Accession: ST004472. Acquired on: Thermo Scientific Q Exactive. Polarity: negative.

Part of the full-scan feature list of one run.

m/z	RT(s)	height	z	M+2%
140.963	563	8.5e4	-	-
216.900	563	5.3e4	-	-
123.988	563	4.6e4	-	-
165.055	565	5.9e4	-	-
181.073	566	3.4e5	-	-
162.056	566	9.6e4	-	-
157.087	566	8.9e4	-	-
158.126	566	5.4e4	-	-
393.134	566	4.8e4	-	-
143.991	566	4.4e4	-	-
317.148	568	2.1e5	-	-
98.967	568	9.8e4	-	-
197.087	568	5.5e4	-	-
159.066	568	4.6e4	-	-
194.045	569	2.9e5	-	-
218.203	569	2.0e5	-	-
219.077	569	1.6e5	-	-
233.064	569	1.5e5	-	-
260.083	569	1.2e5	-	-
171.832	569	1.1e5	-	-
214.069	569	1.0e5	-	-
135.050	569	8.0e4	-	-
235.061	569	6.4e4	-	-
323.080	569	5.4e4	-	-
169.833	570	3.3e5	-	-
382.116	570	1.7e5	-	-
371.180	570	9.7e4	-	-
295.166	570	8.9e4	-	-
138.860	570	8.5e4	-	-
198.954	570	6.8e4	-	-
120.987	570	5.8e4	-	-
188.046	572	4.6e5	-	-
377.122	572	2.4e5	-	-
113.061	572	2.2e5	-	-
120.016	572	1.4e5	-	-
384.115	572	1.3e5	-	-
299.137	572	1.3e5	-	-
379.118	572	1.1e5	-	-
143.071	572	1.1e5	-	-
256.236	572	1.1e5	-	-
242.078	572	1.0e5	-	-
171.830	572	1.0e5	-	-
219.019	572	1.0e5	-	-
453.190	572	9.9e4	-	-
308.044	572	9.9e4	-	-
414.246	572	9.9e4	-	-
365.166	572	9.2e4	-	-
157.872	572	9.0e4	-	-
225.795	573	3.8e5	-	-
167.836	573	3.6e5	-	-
430.223	573	3.5e5	1	-
170.079	573	3.0e5	-	-
216.830	573	2.9e5	-	-
306.049	573	2.7e5	-	-
173.004	573	2.4e5	-	-
343.172	573	1.9e5	-	-
190.042	573	1.8e5	-	-
166.064	573	1.3e5	-	-
96.977	573	1.2e5	-	-
448.196	573	1.1e5	-	-
335.105	573	1.0e5	-	-
100.004	573	9.7e4	-	-
436.240	573	9.3e4	-	-
175.001	573	8.5e4	-	-
173.829	573	7.6e4	-	-
399.142	573	7.3e4	-	-
248.057	573	6.4e4	-	-
317.139	575	3.2e5	-	-
283.264	575	2.9e5	-	-
76.970	575	2.8e5	-	-
228.064	575	2.0e5	-	-
264.032	575	1.6e5	-	-
95.980	575	1.5e5	-	-
222.021	575	1.4e5	-	-
221.154	575	1.2e5	-	-
265.074	575	1.2e5	-	-
409.147	575	1.2e5	-	-
323.156	575	9.0e4	-	-
147.031	575	7.9e4	-	-
122.024	575	7.8e4	-	-
252.083	575	7.6e4	-	-
72.009	575	6.9e4	-	-
138.987	575	6.6e4	-	-
157.077	575	6.3e4	-	-
304.052	575	6.1e4	-	-
170.082	575	6.1e4	-	-
217.999	576	3.8e5	-	-
227.793	576	9.4e4	-	-
123.946	576	9.2e4	-	-
85.029	576	9.2e4	-	-
86.025	576	9.0e4	-	-
183.069	576	6.4e4	-	-
130.957	576	6.2e4	-	-
266.029	576	5.1e4	-	-
272.099	577	4.0e5	-	-
131.138	577	3.9e5	-	-
148.906	577	1.5e5	-	-
132.087	577	1.3e5	-	-
191.034	577	1.1e5	-	-
102.056	577	1.1e5	-	-
441.152	577	1.1e5	-	-
217.104	577	7.9e4	-	-
215.015	577	7.5e4	-	-
512.226	577	7.3e4	-	-
218.828	577	6.8e4	-	-
213.186	577	6.2e4	-	-
99.020	577	6.0e4	-	-
190.120	577	4.8e4	-	-
141.070	579	9.8e4	-	-
227.074	579	9.6e4	-	-
284.267	579	6.5e4	-	-
226.013	579	6.1e4	-	-
163.040	579	5.9e4	-	-
110.036	579	5.8e4	-	-
470.215	579	5.1e4	-	-
101.006	579	5.1e4	-	-
352.213	579	4.9e4	-	-
95.010	579	4.7e4	-	-
96.922	579	4.4e4	-	-
221.093	580	2.4e5	-	-
294.093	580	8.6e4	-	-
73.029	581	4.4e5	-	-
87.020	581	1.4e5	-	-
210.931	581	9.1e4	-	-
145.050	583	6.2e4	-	-
74.961	583	5.0e4	-	-
158.939	584	1.1e5	-	-
149.969	584	4.3e4	-	-
253.032	586	3.5e5	1	-
150.948	586	1.2e5	-	-
131.043	586	1.1e5	-	-
164.005	586	4.7e4	-	-
165.019	586	4.3e4	-	-
148.906	587	1.8e5	-	-
190.026	587	1.1e5	-	-
139.015	587	1.0e5	-	-
213.015	587	5.5e4	-	-
166.014	587	5.1e4	-	-
128.045	587	4.8e4	-	-
156.965	587	4.6e4	-	-
140.963	589	1.1e5	-	-
216.901	589	9.5e4	-	-
135.971	590	3.0e5	-	-
223.020	590	7.7e4	-	-
203.029	590	4.8e4	-	-
127.040	590	4.3e4	-	-
232.951	590	4.3e4	-	-
232.068	591	2.5e5	-	-
132.982	591	2.1e5	-	-
77.015	591	1.5e5	-	-
174.056	591	8.4e4	-	-
139.087	591	6.1e4	-	-
180.923	591	4.6e4	-	-
154.947	593	3.2e5	-	-
196.994	593	2.5e5	-	-
76.970	593	2.4e5	-	-
95.025	593	2.4e5	-	-
192.958	593	2.2e5	-	-
235.072	593	1.9e5	1	-
124.984	593	1.0e5	-	-
127.001	593	8.1e4	-	-
190.051	593	7.6e4	-	-
137.024	593	7.4e4	-	-
176.981	593	7.4e4	-	-
194.955	593	6.7e4	-	-
123.020	593	5.6e4	-	-
174.954	593	5.0e4	-	-
190.121	593	4.4e4	-	-
274.961	593	4.4e4	-	-
105.989	594	4.7e5	-	-
299.006	594	1.8e5	-	-
256.995	594	1.3e5	-	-
196.025	594	1.3e5	-	-
232.979	594	1.3e5	-	-
219.077	594	1.3e5	-	-
217.105	594	1.1e5	-	-
141.070	594	1.0e5	-	-
374.992	594	8.9e4	-	-
130.050	594	8.2e4	-	-
99.009	594	6.9e4	-	-
283.028	594	6.7e4	-	-
221.030	594	5.9e4	-	-
125.945	594	5.1e4	-	-
84.009	594	5.1e4	-	-
359.015	594	5.0e4	-	-
250.981	594	4.7e4	-	-
159.886	594	4.3e4	-	-
224.165	596	4.3e5	1	-
116.972	596	2.2e5	-	-
87.009	596	1.5e5	-	-
200.023	596	1.1e5	-	-
165.022	596	8.2e4	-	-
161.035	596	7.4e4	-	-
221.104	596	6.9e4	-	-
236.992	596	6.2e4	-	-
143.021	596	6.2e4	-	-
124.051	596	5.4e4	-	-
278.000	596	5.2e4	-	-
123.048	597	1.6e5	-	-
74.024	597	1.3e5	-	-
328.069	597	1.3e5	-	-
216.902	597	1.1e5	-	-
140.963	597	9.9e4	-	-
180.037	597	6.0e4	-	-
180.041	597	5.9e4	-	-
116.035	598	4.8e5	-	-
168.066	598	3.9e5	1	-
117.019	598	3.8e5	-	-
117.055	598	8.4e4	-	-
314.155	598	7.7e4	-	-
354.102	598	7.2e4	-	-
304.024	598	5.1e4	-	-
227.005	598	4.8e4	-	-
164.035	598	4.5e4	-	-
300.167	600	4.7e5	-	-
215.065	600	1.7e5	-	-
150.056	600	1.5e5	-	-
252.083	600	1.0e5	-	-
254.143	600	8.4e4	-	-
173.957	600	7.8e4	-	-
312.038	600	6.8e4	-	-
240.996	600	5.7e4	-	-
115.003	600	5.0e4	-	-
220.023	600	4.4e4	-	-
228.079	600	4.3e4	-	-
269.121	601	2.1e5	-	-
227.986	601	1.5e5	-	-
264.032	601	1.2e5	-	-
226.120	601	9.3e4	-	-
130.245	601	8.1e4	-	-
166.051	601	8.0e4	-	-
274.096	601	7.3e4	-	-
517.138	601	5.8e4	-	-
228.798	601	4.9e4	-	-
108.045	601	4.5e4	-	-
430.223	603	4.1e5	-	-
285.157	603	3.5e5	-	-
119.035	603	2.0e5	-	-
114.019	603	1.2e5	-	-
138.860	603	1.2e5	-	-
470.215	603	1.0e5	-	-
151.040	603	8.1e4	-	-
251.111	603	7.9e4	-	-
192.104	603	7.6e4	-	-
273.099	603	6.6e4	-	-
588.212	603	6.2e4	-	-
446.065	603	5.9e4	-	-
167.836	604	3.8e5	-	-
343.172	604	3.6e5	1	8
188.046	604	3.3e5	-	-
169.833	604	3.1e5	-	-
233.056	604	2.3e5	-	-
286.088	604	2.3e5	1	39
137.035	604	1.6e5	-	-
382.116	604	1.5e5	-	-
222.021	604	1.4e5	-	-
228.064	604	1.2e5	-	-
338.164	604	1.2e5	-	-
171.832	604	1.2e5	-	-
299.137	604	1.2e5	-	-
157.872	604	1.2e5	-	-
190.043	604	1.1e5	-	-
267.090	604	1.1e5	-	-
123.946	604	9.2e4	-	-
335.105	604	8.5e4	-	-
304.052	604	8.3e4	-	-
156.912	604	7.9e4	-	-
229.983	604	7.6e4	-	-
220.146	604	7.2e4	-	-
113.035	604	6.9e4	-	-
453.190	604	6.8e4	-	-
496.248	604	6.3e4	-	-
162.019	604	5.9e4	-	-
111.009	604	5.4e4	-	-
317.139	605	4.0e5	1	-
212.834	605	4.0e5	-	-
204.055	605	3.5e5	-	-
155.874	605	2.9e5	-	-
221.018	605	2.4e5	-	-
170.079	605	2.2e5	-	-
148.906	605	2.2e5	-	-
221.800	605	2.1e5	-	-
223.798	605	2.1e5	-	-
225.795	605	2.1e5	-	-
136.861	605	2.0e5	-	-
103.956	605	1.9e5	-	-
227.075	605	1.8e5	-	-
236.105	605	1.6e5	-	-
414.246	605	1.5e5	-	-
377.122	605	1.5e5	-	-
399.142	605	1.3e5	-	-
512.226	605	1.2e5	-	-
308.044	605	1.1e5	-	-
226.801	605	1.1e5	-	-
141.070	605	1.1e5	-	-
323.156	605	1.1e5	-	-
173.829	605	8.2e4	-	-
365.166	605	8.2e4	-	-
136.040	605	7.9e4	-	-
224.018	605	6.6e4	-	-
93.046	605	6.1e4	-	-
159.869	605	5.2e4	-	-
246.066	607	4.9e5	1	-
272.099	607	4.7e5	1	-
336.148	607	3.0e5	-	-
306.049	607	2.1e5	-	-
146.045	607	2.0e5	-	-
441.153	607	1.3e5	-	-
123.946	607	1.3e5	-	-
122.025	607	1.2e5	-	-
88.004	607	1.1e5	-	-
221.154	607	1.0e5	-	-
214.069	607	9.7e4	-	-
423.286	607	9.2e4	-	-
235.181	607	8.1e4	-	-
431.226	607	7.4e4	-	-
76.012	607	6.0e4	-	-
149.944	608	3.0e5	-	-
123.858	608	1.3e5	-	-
355.093	608	1.0e5	-	-
205.867	608	8.1e4	-	-
169.087	608	7.0e4	-	-
102.019	608	6.7e4	-	-
126.056	608	5.5e4	-	-
370.079	610	1.2e5	-	-
216.830	610	1.1e5	-	-
108.937	610	8.6e4	-	-
214.083	610	5.7e4	-	-
118.969	611	9.2e4	-	-
216.900	611	8.3e4	-	-
168.914	611	5.7e4	-	-
167.071	611	4.7e4	-	-
214.833	612	3.3e5	-	-
84.009	612	5.5e4	-	-
148.906	614	2.6e5	-	-
90.971	614	2.0e5	-	-
77.015	614	1.9e5	-	-
203.869	614	7.3e4	-	-
105.979	614	6.0e4	-	-
159.066	614	4.7e4	-	-
120.012	615	4.6e4	-	-
199.055	617	3.8e5	-	-
128.072	617	3.3e5	-	-
286.078	617	9.6e4	-	-
175.984	618	3.8e5	1	-
301.120	618	1.2e5	-	-
377.106	618	6.0e4	-	-
335.096	618	5.0e4	-	-
244.031	619	1.4e5	-	-
158.939	619	1.2e5	-	-
131.994	619	9.2e4	-	-
131.071	619	7.1e4	-	-
207.999	619	5.7e4	-	-
149.043	621	1.7e5	-	-
100.040	621	1.5e5	-	-
149.040	621	8.3e4	-	-
144.030	621	5.3e4	-	-
206.002	622	1.8e5	-	-
141.070	622	9.5e4	-	-
306.033	624	3.3e5	1	-
222.012	624	2.2e5	-	-
264.022	624	2.0e5	-	-
188.036	624	1.2e5	-	-
319.076	624	1.1e5	-	-
388.036	624	5.9e4	-	-
353.052	624	5.0e4	-	-
324.005	624	4.7e4	-	-
112.985	625	1.2e5	-	-
290.055	625	1.2e5	-	-
150.047	625	8.0e4	-	-
270.039	625	5.4e4	-	-
148.101	626	2.7e5	-	-
147.987	626	2.3e5	1	-
125.855	626	5.5e4	-	-
123.989	628	7.9e4	-	-
232.026	629	4.7e4	-	-
233.021	631	1.6e5	-	-
181.009	631	1.1e5	-	-
239.978	631	6.0e4	-	-
332.144	632	3.2e5	-	-
125.945	632	4.5e4	-	-
136.891	634	2.1e5	-	-
130.134	637	1.8e5	-	-
147.986	637	1.3e5	-	-
130.040	638	1.7e5	-	-
346.025	638	8.8e4	-	-
135.894	638	6.9e4	-	-
217.105	641	7.7e4	-	-
141.070	645	1.1e5	-	-
127.001	647	6.5e4	-	-
217.104	648	1.1e5	-	-
381.009	653	5.0e4	-	-
143.991	654	9.5e4	-	-
338.998	654	5.1e4	-	-
219.977	654	4.6e4	-	-
240.964	657	7.1e4	-	-
256.995	659	2.0e5	-	-
180.143	661	1.9e5	-	-
77.015	661	8.7e4	-	-
163.040	663	4.3e5	-	-
